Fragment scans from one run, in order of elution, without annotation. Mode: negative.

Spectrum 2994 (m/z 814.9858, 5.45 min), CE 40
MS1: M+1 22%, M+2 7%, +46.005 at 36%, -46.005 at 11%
[132.9824:82]
[201.0714:496]
[202.0558:49]
[202.0788:908]
[203.0870:999]
[240.9648:42]

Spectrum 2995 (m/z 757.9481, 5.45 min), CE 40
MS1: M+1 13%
[61.9885:102]
[201.0716:455]
[202.0788:847]
[203.0874:999]

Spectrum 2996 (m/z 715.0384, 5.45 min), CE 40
[59.0140:64]
[116.9728:44]
[141.0175:108]
[201.0714:462]
[202.0788:979]
[203.0872:999]
[222.9375:71]

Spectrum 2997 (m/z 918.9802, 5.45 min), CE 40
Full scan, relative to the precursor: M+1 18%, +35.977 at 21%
[61.9885:64]
[201.0715:437]
[202.0788:969]
[203.0524:42]
[203.0873:999]
[246.9812:51]

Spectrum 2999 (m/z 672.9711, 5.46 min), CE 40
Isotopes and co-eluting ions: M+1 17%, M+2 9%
[59.0139:92]
[61.9885:72]
[141.0173:127]
[201.0716:516]
[202.0788:901]
[203.0868:999]
[246.9822:164]
[328.9843:72]
[410.9893:42]
[426.9583:42]

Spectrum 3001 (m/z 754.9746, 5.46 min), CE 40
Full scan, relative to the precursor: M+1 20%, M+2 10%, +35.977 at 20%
[59.0140:48]
[61.9886:45]
[141.0175:102]
[201.0716:491]
[202.0788:763]
[203.0870:999]
[246.9817:110]
[328.9870:59]
[410.9911:46]

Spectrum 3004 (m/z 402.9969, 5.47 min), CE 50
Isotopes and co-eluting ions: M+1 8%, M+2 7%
[61.9886:78]
[201.0715:522]
[202.0788:951]
[203.0503:54]
[203.0872:999]

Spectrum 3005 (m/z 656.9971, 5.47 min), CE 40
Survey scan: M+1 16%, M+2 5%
[59.0140:187]
[141.0170:195]
[201.0716:561]
[202.0788:999]
[203.0875:968]
[219.0818:62]
[246.9820:279]
[328.9848:205]
[410.9863:153]

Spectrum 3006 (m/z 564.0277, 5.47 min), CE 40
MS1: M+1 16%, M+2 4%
[154.0131:82]
[201.0715:559]
[202.0788:999]
[203.0875:990]
[236.0157:42]
[318.0184:64]

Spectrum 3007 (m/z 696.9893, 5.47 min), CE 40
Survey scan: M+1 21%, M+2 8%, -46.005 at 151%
[201.0716:545]
[202.0788:879]
[202.9779:48]
[203.0872:999]
[246.9820:62]

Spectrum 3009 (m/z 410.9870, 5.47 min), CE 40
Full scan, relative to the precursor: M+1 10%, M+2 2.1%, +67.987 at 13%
[59.0139:225]
[141.0168:143]
[201.0716:503]
[202.0788:945]
[203.0874:999]
[219.0826:43]
[246.9828:240]
[328.9870:67]

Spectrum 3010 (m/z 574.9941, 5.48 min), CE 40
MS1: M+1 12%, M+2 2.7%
[59.0139:205]
[141.0171:178]
[201.0713:501]
[202.0788:819]
[203.0871:999]
[246.9817:231]
[328.9838:185]

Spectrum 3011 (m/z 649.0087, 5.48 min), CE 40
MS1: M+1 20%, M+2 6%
[59.0139:54]
[61.9885:65]
[141.0178:66]
[201.0715:421]
[202.0788:876]
[203.0874:999]
[222.9376:41]

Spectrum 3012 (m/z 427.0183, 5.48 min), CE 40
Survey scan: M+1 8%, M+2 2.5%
[59.0140:126]
[141.0173:125]
[201.0720:514]
[202.0788:977]
[203.0875:999]

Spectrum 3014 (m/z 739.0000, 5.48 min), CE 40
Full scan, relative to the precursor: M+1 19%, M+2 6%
[59.0140:173]
[141.0169:196]
[201.0719:527]
[202.0788:999]
[203.0874:980]
[246.9816:317]
[328.9841:180]
[410.9880:148]

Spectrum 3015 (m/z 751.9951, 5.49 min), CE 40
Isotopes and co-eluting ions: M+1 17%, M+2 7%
[201.0719:525]
[202.0788:829]
[203.0874:999]
[219.0808:44]
[259.9757:96]
[396.3127:40]

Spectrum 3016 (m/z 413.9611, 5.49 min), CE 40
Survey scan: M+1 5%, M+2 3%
[61.9885:126]
[168.0285:40]
[197.1061:41]
[201.0709:686]
[202.0788:989]
[202.9778:40]
[203.0874:999]

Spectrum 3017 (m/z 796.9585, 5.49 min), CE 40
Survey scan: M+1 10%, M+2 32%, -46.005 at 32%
[61.9885:53]
[116.9729:43]
[201.0718:556]
[202.0788:802]
[203.0872:999]
[296.3309:42]

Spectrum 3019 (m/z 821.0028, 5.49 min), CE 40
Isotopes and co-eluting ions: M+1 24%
[59.0142:73]
[61.9887:45]
[141.0175:98]
[201.0719:515]
[202.0788:749]
[203.0872:999]
[246.9834:151]
[410.9879:127]

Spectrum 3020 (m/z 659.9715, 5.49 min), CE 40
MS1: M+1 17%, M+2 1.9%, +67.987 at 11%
[61.9884:205]
[143.9910:46]
[201.0714:465]
[202.0788:949]
[203.0874:999]
[249.9562:49]
[331.9579:99]

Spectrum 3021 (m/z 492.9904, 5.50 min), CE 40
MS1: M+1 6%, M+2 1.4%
[59.0139:164]
[141.0173:93]
[201.0712:548]
[202.0788:842]
[203.0871:999]
[246.9823:131]
[328.9862:90]

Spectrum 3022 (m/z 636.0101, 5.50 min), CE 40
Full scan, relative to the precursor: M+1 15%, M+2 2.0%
[61.9885:198]
[143.9917:136]
[201.0717:604]
[202.0788:871]
[203.0873:999]
[336.7131:44]

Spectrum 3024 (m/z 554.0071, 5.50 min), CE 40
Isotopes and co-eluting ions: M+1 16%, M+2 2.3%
[61.9885:245]
[143.9920:112]
[201.0718:437]
[202.0788:999]
[203.0872:878]

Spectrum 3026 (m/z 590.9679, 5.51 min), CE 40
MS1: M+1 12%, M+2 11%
[59.0140:99]
[141.0170:142]
[201.0714:467]
[202.0788:876]
[203.0870:999]
[246.9816:79]
[328.9844:95]

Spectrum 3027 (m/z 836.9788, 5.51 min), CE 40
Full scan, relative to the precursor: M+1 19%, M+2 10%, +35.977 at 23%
[59.0138:42]
[61.9884:47]
[141.0173:79]
[201.0708:619]
[202.0788:999]
[203.0870:965]
[246.9814:90]
[328.9863:57]
[410.9879:75]
[426.4576:47]

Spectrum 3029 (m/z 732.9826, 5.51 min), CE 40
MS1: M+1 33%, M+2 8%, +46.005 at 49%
[132.9824:121]
[201.0712:548]
[202.0788:999]
[203.0875:972]
[240.9646:107]
[322.9683:91]
[404.9731:73]
[606.9093:41]

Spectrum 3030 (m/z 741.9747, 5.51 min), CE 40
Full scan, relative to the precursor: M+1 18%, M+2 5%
[61.9885:113]
[201.0715:581]
[202.0788:896]
[203.0872:999]
[331.9608:54]

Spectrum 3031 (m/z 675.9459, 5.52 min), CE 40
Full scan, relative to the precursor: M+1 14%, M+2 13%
[61.9885:153]
[201.0714:533]
[202.0788:999]
[203.0872:973]
[219.0835:65]
[331.9598:84]

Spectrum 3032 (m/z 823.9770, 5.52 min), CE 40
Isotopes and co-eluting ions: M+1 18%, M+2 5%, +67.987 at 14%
[61.9886:104]
[201.0716:523]
[202.0788:955]
[202.1028:49]
[203.0876:999]

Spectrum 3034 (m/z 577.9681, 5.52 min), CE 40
[61.9886:144]
[201.0717:624]
[202.0788:989]
[203.0875:999]
[219.0819:42]
[331.9602:101]

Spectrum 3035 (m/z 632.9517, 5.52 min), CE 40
[59.0139:234]
[141.0170:314]
[201.0713:488]
[202.0555:63]
[202.0788:852]
[203.0872:999]
[222.9370:57]
[304.9402:69]
[305.0247:71]

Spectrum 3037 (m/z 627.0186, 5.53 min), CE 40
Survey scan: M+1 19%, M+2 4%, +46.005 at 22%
[59.0140:55]
[201.0716:501]
[202.0788:801]
[203.0871:999]
[217.0036:126]

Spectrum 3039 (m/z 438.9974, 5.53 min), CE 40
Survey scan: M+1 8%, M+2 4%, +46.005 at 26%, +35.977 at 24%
[78.9592:126]
[192.9888:114]
[201.0716:515]
[202.0788:879]
[203.0520:42]
[203.0873:999]
[274.9927:152]
[356.9936:73]

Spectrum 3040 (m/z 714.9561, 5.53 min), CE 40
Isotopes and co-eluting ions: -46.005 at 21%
[59.0139:46]
[141.0175:79]
[201.0714:440]
[202.0788:903]
[203.0871:999]
[222.9385:53]

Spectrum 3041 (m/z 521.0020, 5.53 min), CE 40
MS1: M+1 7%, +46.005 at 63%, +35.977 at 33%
[78.9596:57]
[192.9884:72]
[201.0718:527]
[202.0788:966]
[203.0872:999]
[274.9922:60]
[356.9948:78]

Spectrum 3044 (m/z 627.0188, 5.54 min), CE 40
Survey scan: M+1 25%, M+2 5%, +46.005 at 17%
[78.9592:386]
[96.9701:49]
[198.9187:87]
[201.0715:561]
[202.0558:61]
[202.0788:842]
[203.0873:999]
[282.0385:43]
[585.0503:55]

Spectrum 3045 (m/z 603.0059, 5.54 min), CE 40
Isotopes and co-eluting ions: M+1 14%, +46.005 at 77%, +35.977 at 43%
[192.9909:44]
[201.0713:603]
[202.0788:999]
[203.0871:935]

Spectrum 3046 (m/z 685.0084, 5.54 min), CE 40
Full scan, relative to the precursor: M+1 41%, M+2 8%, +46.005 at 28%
[201.0717:538]
[202.0788:961]
[203.0871:999]
[274.9924:54]
[438.9945:40]

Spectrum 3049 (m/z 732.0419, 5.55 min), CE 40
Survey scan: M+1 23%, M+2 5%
[78.9591:173]
[201.0713:583]
[202.0788:999]
[203.0876:882]
[238.9116:89]
[262.9096:77]
[282.0388:52]
[607.0260:44]
[650.0433:72]

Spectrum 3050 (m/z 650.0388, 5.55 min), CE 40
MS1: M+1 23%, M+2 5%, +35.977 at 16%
[78.9590:241]
[180.9078:64]
[201.0712:550]
[202.0788:982]
[203.0871:999]
[238.9109:90]
[262.9116:134]

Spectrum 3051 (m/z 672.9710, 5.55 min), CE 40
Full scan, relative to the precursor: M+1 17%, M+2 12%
[59.0140:53]
[141.0169:119]
[201.0713:489]
[202.0788:918]
[203.0872:999]
[246.9813:121]
[328.9844:76]

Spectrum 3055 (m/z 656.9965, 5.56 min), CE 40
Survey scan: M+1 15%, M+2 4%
[59.0139:145]
[141.0170:192]
[201.0717:551]
[202.0788:908]
[203.0872:999]
[246.9813:270]
[328.9837:181]
[410.9871:107]

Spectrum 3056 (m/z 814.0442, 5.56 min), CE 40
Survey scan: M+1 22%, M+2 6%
[78.9595:62]
[201.0715:516]
[202.0788:959]
[203.0873:999]
[238.9112:59]
[262.9108:63]
[650.0275:45]

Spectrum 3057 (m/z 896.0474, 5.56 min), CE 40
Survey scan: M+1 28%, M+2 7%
[61.9887:54]
[78.9591:42]
[201.0717:582]
[202.0788:931]
[203.0869:999]

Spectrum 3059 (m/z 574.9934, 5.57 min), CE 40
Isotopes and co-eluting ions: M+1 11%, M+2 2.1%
[59.0140:137]
[141.0172:159]
[201.0718:569]
[202.0557:62]
[202.0788:930]
[203.0871:999]
[246.9815:217]
[328.9842:158]

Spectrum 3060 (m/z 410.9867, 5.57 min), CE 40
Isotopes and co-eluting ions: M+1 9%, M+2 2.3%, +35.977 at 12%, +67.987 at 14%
[59.0140:226]
[141.0172:182]
[201.0714:549]
[202.0788:939]
[203.0875:999]
[219.0820:58]
[246.9814:252]

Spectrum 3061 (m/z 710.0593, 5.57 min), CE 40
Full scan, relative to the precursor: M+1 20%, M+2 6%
[201.0714:480]
[202.0788:842]
[203.0872:999]

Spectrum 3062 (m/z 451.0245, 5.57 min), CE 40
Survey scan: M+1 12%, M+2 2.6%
[78.9591:114]
[135.0317:41]
[201.0712:500]
[202.0788:999]
[203.0872:960]
[369.0197:86]

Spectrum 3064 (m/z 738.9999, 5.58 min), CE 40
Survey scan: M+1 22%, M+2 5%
[59.0140:106]
[141.0170:157]
[201.0712:637]
[202.0788:801]
[203.0871:999]
[246.9809:293]
[328.9847:191]
[410.9876:123]

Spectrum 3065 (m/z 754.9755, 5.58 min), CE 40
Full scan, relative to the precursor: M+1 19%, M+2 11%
[59.0139:59]
[141.0168:135]
[201.0714:552]
[202.0788:999]
[203.0872:885]
[246.9827:148]
[328.9863:58]
[410.9911:81]

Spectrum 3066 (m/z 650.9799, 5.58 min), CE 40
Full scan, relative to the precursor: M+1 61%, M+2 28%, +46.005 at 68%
[132.9821:100]
[201.0714:481]
[202.0788:911]
[202.9777:42]
[203.0872:999]
[240.9634:60]
[404.9676:71]

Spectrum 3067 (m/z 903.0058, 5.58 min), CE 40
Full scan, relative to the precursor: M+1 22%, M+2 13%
[61.9886:66]
[141.0171:42]
[201.0713:486]
[202.0788:881]
[203.0869:999]
[246.9822:110]
[410.9879:46]

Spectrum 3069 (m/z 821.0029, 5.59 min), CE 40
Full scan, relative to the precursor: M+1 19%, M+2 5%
[59.0138:45]
[141.0174:124]
[201.0715:441]
[202.0788:999]
[203.0871:946]
[219.0813:49]
[246.9817:140]
[328.9843:56]
[410.9903:116]

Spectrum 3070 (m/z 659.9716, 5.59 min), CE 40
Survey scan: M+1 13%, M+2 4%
[61.9883:199]
[143.9913:55]
[201.0717:523]
[202.0788:996]
[202.9790:40]
[203.0873:999]
[331.9586:152]
[413.9608:44]

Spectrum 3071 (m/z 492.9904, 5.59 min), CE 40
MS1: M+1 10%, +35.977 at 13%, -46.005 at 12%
[59.0140:119]
[141.0173:129]
[201.0713:526]
[202.0788:853]
[203.0869:999]
[246.9816:149]
[328.9845:114]

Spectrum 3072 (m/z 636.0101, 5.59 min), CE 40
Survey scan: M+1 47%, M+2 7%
[61.9885:178]
[143.9916:90]
[201.0714:618]
[202.0788:937]
[203.0525:41]
[203.0872:999]

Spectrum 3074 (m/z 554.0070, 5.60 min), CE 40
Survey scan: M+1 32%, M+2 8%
[61.9886:186]
[143.9917:122]
[201.0715:548]
[202.0788:999]
[203.0874:963]

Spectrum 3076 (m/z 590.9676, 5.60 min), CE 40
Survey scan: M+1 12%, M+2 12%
[59.0141:114]
[141.0172:151]
[201.0715:658]
[202.0788:927]
[203.0872:999]
[246.9826:66]
[328.9843:64]

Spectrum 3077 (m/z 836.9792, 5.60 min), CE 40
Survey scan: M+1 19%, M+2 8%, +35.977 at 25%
[61.9885:55]
[141.0171:88]
[201.0715:591]
[202.0788:999]
[203.0874:963]
[246.9818:58]
[328.9840:47]
[410.9896:72]

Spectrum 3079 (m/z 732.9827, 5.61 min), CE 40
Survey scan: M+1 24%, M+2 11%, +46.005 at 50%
[132.9823:114]
[201.0715:498]
[202.0788:939]
[203.0871:999]
[240.9642:106]
[322.9698:66]
[486.9721:51]

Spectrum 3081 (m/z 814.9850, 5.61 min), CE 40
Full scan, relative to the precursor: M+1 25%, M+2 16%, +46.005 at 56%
[61.9884:42]
[132.9822:69]
[201.0717:609]
[202.0788:966]
[203.0871:999]
[240.9642:71]
[322.9668:69]
[404.9695:50]

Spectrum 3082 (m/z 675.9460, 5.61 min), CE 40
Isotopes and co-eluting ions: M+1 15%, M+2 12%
[61.9884:135]
[201.0713:521]
[202.0788:931]
[203.0870:999]
[331.9606:42]

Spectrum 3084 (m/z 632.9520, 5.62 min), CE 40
[59.0139:240]
[116.9726:47]
[141.0171:286]
[201.0712:547]
[202.0788:857]
[203.0872:999]
[223.0201:45]
[304.9410:60]
[305.0240:66]
[386.9441:54]

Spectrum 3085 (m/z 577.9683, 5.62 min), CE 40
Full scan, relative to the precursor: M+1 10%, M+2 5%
[61.9885:141]
[201.0717:501]
[202.0788:944]
[203.0872:999]
[249.9546:46]
[331.9585:73]

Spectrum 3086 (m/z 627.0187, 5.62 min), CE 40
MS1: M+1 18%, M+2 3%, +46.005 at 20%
[59.0140:70]
[201.0713:487]
[202.0788:828]
[202.9773:41]
[203.0871:999]
[217.0030:148]

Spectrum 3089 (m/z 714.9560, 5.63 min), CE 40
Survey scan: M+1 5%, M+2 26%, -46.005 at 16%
[59.0140:62]
[116.9726:41]
[141.0174:92]
[201.0714:572]
[202.0788:880]
[203.0870:999]
[219.0816:55]
[222.9364:77]
[304.9388:46]
[386.9445:40]

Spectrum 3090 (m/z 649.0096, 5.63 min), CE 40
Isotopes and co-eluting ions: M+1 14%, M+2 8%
[59.0140:86]
[116.9721:43]
[141.0172:71]
[201.0716:455]
[202.0788:769]
[203.0870:999]

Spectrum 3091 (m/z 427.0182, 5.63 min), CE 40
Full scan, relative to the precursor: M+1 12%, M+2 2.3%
[59.0141:106]
[141.0174:121]
[201.0717:485]
[202.0788:942]
[203.0873:999]

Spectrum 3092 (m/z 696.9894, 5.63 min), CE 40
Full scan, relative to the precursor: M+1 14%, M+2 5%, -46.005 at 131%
[59.0141:62]
[141.0175:54]
[201.0493:48]
[201.0715:505]
[202.0788:891]
[203.0873:999]
[246.9833:78]

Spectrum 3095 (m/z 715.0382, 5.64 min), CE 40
[59.0139:100]
[141.0172:95]
[201.0713:578]
[202.0788:948]
[203.0873:999]
[222.9371:74]
[304.9397:44]
[386.9461:42]

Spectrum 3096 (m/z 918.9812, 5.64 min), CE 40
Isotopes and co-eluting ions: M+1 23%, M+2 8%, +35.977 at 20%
[61.9886:65]
[141.0177:49]
[201.0713:552]
[202.0788:910]
[202.1029:46]
[203.0873:999]
[246.9808:69]

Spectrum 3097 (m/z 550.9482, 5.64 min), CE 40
[59.0139:271]
[116.9723:45]
[141.0170:350]
[201.0717:521]
[202.0557:68]
[202.0788:860]
[203.0871:999]
[222.9375:41]

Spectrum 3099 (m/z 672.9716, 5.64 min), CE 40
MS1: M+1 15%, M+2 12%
[59.0141:98]
[141.0172:119]
[201.0718:538]
[202.0788:890]
[203.0869:999]
[246.9814:190]
[328.9856:88]
[410.9864:47]

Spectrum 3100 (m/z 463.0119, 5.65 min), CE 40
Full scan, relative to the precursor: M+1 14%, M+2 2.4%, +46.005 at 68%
[59.0140:89]
[174.9934:62]
[201.0716:538]
[202.0788:919]
[203.0874:999]
[217.0037:189]

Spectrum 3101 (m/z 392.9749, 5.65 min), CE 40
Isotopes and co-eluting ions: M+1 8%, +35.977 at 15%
[61.9885:40]
[146.9648:46]
[201.0716:532]
[202.0788:903]
[203.0871:999]

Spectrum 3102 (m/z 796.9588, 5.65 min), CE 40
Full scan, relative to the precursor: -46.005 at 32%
[116.9729:42]
[201.0715:503]
[202.0788:923]
[203.0870:999]

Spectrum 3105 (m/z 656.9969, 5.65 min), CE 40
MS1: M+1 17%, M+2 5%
[59.0139:234]
[141.0170:237]
[201.0714:569]
[202.0788:942]
[203.0874:999]
[246.9820:314]
[328.9820:174]
[410.9888:112]

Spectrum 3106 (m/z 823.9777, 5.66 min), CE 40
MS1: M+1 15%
[61.9886:79]
[201.0716:501]
[201.0932:45]
[202.0788:846]
[203.0873:999]
[331.9626:42]

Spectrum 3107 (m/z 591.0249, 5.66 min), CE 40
[59.0142:79]
[141.0173:162]
[201.0718:569]
[202.0788:932]
[203.0876:999]
[246.9822:81]
[328.9840:87]

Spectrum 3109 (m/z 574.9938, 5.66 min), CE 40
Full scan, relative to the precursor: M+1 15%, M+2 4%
[59.0139:177]
[141.0166:187]
[201.0715:619]
[202.0788:914]
[203.0870:999]
[246.9815:226]
[328.9839:168]

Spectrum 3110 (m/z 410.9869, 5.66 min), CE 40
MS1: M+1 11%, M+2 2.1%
[59.0141:216]
[141.0172:195]
[201.0715:630]
[202.0788:913]
[203.0871:999]
[246.9804:190]
[328.9822:46]

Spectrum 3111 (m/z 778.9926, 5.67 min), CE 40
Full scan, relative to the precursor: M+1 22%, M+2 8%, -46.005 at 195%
[61.9885:41]
[201.0710:527]
[202.0788:999]
[203.0868:954]

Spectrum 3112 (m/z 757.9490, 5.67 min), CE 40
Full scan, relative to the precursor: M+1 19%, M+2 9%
[61.9884:45]
[201.0715:517]
[202.0788:909]
[203.0872:999]

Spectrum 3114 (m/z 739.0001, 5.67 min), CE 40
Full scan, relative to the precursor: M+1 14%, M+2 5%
[59.0139:90]
[141.0168:124]
[201.0716:573]
[202.0788:904]
[203.0872:999]
[246.9816:223]
[328.9865:98]
[410.9856:151]

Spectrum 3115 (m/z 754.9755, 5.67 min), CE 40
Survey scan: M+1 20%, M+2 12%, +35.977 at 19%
[59.0140:50]
[141.0171:76]
[201.0714:507]
[202.0788:855]
[203.0871:999]
[219.0850:43]
[246.9815:76]
[328.9865:50]
[410.9860:63]

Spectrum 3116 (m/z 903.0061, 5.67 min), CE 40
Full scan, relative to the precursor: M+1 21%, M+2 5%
[61.9884:47]
[201.0720:446]
[202.0788:967]
[203.0873:999]
[219.0828:41]
[246.9816:57]

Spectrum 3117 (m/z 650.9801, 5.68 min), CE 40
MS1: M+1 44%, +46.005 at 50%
[132.9829:44]
[201.0715:554]
[202.0788:866]
[203.0875:999]
[240.9651:68]

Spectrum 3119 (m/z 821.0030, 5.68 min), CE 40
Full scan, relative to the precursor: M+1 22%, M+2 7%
[59.0140:69]
[61.9886:46]
[141.0177:86]
[201.0717:619]
[202.0788:899]
[203.0876:999]
[246.9826:97]
[328.9852:71]
[410.9891:75]

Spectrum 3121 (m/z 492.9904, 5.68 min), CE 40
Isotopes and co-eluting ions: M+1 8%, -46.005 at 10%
[59.0141:134]
[141.0172:83]
[201.0714:604]
[202.0788:997]
[202.9785:47]
[203.0872:999]
[246.9817:102]
[328.9852:75]
[354.6640:41]

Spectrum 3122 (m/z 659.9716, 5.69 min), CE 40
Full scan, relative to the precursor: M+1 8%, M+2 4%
[61.9885:131]
[201.0714:549]
[202.0788:852]
[203.0872:999]
[249.9567:47]
[331.9604:49]

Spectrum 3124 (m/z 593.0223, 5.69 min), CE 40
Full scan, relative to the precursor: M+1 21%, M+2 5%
[59.0140:87]
[78.9594:143]
[160.9634:75]
[200.9554:103]
[201.0718:560]
[202.0788:987]
[203.0872:999]
[264.9492:54]
[282.9580:64]

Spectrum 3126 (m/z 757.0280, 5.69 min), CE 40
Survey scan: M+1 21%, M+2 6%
[201.0715:474]
[202.0788:956]
[203.0870:999]
[264.9487:62]

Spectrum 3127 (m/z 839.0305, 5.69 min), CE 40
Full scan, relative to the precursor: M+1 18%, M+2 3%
[61.9887:58]
[201.0715:617]
[202.0788:942]
[203.0871:999]

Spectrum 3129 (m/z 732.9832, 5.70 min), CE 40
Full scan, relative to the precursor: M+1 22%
[132.9825:81]
[201.0712:548]
[202.0788:951]
[203.0872:999]
[240.9665:74]
[322.9683:53]
[486.9777:64]

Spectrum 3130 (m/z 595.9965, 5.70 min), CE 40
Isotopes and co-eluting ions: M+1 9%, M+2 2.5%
[61.9885:52]
[201.0714:523]
[202.0788:886]
[203.0872:999]

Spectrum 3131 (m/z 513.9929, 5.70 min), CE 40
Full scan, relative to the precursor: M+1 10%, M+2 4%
[61.9886:103]
[201.0717:595]
[202.0788:845]
[203.0499:41]
[203.0874:999]

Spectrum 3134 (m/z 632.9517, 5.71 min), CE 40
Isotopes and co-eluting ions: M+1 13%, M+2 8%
[59.0139:256]
[116.9722:46]
[141.0171:196]
[201.0718:520]
[202.0788:866]
[203.0870:999]
[304.9416:113]
[305.0252:52]
[386.9424:74]
[468.9449:91]

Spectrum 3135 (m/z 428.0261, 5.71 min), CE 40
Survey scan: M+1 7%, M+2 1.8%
[61.9887:83]
[78.9591:234]
[96.9699:58]
[122.9855:80]
[201.0717:461]
[202.0788:910]
[203.0875:999]
[260.8914:43]
[304.0346:102]
[428.0264:74]

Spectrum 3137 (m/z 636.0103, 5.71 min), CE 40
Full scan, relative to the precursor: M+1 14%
[61.9884:173]
[143.9920:44]
[201.0717:496]
[202.0788:944]
[203.0869:999]
[471.9206:48]

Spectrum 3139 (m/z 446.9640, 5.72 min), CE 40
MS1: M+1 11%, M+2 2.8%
[59.0138:168]
[78.9593:296]
[200.9550:340]
[201.0717:521]
[202.0788:924]
[203.0875:999]
[282.9583:347]

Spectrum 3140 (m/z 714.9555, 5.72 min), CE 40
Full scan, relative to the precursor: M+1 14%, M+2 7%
[59.0140:75]
[141.0175:57]
[201.0714:471]
[202.0788:999]
[203.0871:997]
[304.9391:76]
[386.9444:50]

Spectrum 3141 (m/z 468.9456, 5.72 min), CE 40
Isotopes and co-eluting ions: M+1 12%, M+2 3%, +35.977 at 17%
[59.0139:296]
[141.0169:165]
[201.0715:491]
[202.0788:957]
[203.0871:999]
[304.9402:61]
[386.9421:48]

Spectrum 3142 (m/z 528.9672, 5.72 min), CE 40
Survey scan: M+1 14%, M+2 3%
[59.0140:102]
[78.9593:126]
[200.9551:148]
[201.0713:510]
[202.0788:906]
[203.0870:999]
[282.9584:97]
[304.9414:57]
[386.9431:74]

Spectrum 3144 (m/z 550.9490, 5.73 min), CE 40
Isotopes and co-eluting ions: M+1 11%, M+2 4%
[59.0139:199]
[141.0172:85]
[201.0715:452]
[202.0788:872]
[203.0871:999]
[304.9406:78]
[386.9416:156]

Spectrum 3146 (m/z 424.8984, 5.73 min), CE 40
[78.9592:214]
[201.0718:505]
[202.0788:887]
[203.0874:999]
[219.0833:41]
[260.8922:454]
[324.8842:94]
[342.8956:87]

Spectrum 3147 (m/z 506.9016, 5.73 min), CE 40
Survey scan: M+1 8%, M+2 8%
[78.9591:101]
[201.0718:469]
[202.0788:886]
[203.0871:999]
[260.8925:266]
[342.8955:103]

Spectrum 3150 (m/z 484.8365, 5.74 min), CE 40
[78.9593:205]
[201.0714:536]
[202.0788:883]
[203.0874:999]
[384.8234:174]

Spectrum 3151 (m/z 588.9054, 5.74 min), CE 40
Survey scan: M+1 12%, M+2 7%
[78.9593:74]
[201.0718:544]
[202.0788:988]
[203.0873:999]
[219.0824:42]
[260.8930:113]
[446.8817:59]

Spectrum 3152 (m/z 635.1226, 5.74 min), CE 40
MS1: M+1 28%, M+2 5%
[78.9593:110]
[201.0715:536]
[202.0788:980]
[203.0872:999]

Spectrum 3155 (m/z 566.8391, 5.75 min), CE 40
[59.0141:76]
[78.9592:90]
[201.0716:476]
[202.0788:903]
[203.0872:999]
[384.8232:60]
[386.9416:53]

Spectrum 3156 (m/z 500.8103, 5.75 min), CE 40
[78.9592:156]
[201.0720:480]
[202.0788:866]
[202.9789:51]
[203.0871:999]

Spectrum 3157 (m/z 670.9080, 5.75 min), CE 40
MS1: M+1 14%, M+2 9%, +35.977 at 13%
[201.0715:496]
[202.0788:888]
[203.0871:999]
[260.8921:50]
[446.8822:55]

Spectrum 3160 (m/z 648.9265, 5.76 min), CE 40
[59.0139:67]
[78.9591:51]
[141.0176:70]
[201.0715:630]
[202.0788:965]
[203.0870:999]
[304.9387:62]
[468.9475:49]

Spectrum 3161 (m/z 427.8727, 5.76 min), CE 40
[61.9886:113]
[201.0714:493]
[202.0788:911]
[203.0875:999]

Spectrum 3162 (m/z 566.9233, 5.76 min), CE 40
[59.0139:78]
[78.9591:69]
[201.0715:481]
[202.0788:767]
[203.0869:999]
[304.9405:45]

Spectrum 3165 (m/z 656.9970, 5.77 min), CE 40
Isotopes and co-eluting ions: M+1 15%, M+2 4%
[59.0141:62]
[141.0173:72]
[201.0719:522]
[202.0788:912]
[203.0873:999]
[246.9824:94]
[328.9837:64]
[410.9877:51]

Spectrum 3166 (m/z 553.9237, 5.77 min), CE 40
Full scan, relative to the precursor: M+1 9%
[61.9884:193]
[143.9918:42]
[201.0715:539]
[202.0788:935]
[203.0871:999]
[389.9193:43]

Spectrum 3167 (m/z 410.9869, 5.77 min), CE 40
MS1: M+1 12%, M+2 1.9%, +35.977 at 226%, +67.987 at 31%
[59.0141:104]
[141.0171:83]
[201.0498:41]
[201.0715:550]
[202.0788:947]
[203.0873:999]
[246.9818:98]

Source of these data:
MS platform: Thermo Orbitrap Exploris 120
Study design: Intestinal epithelial cell-specific TIGAR knockout mice were compared with floxed control mice to test whether accumulation of 6-phosphogluconate and lactate seen in TIGAR-knockout cells is conserved in vivo. Colon tissue from three mice per genotype was analysed by untargeted metabolomics.
Method: QC scan range m/z 390-1050
Run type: pooled QC
This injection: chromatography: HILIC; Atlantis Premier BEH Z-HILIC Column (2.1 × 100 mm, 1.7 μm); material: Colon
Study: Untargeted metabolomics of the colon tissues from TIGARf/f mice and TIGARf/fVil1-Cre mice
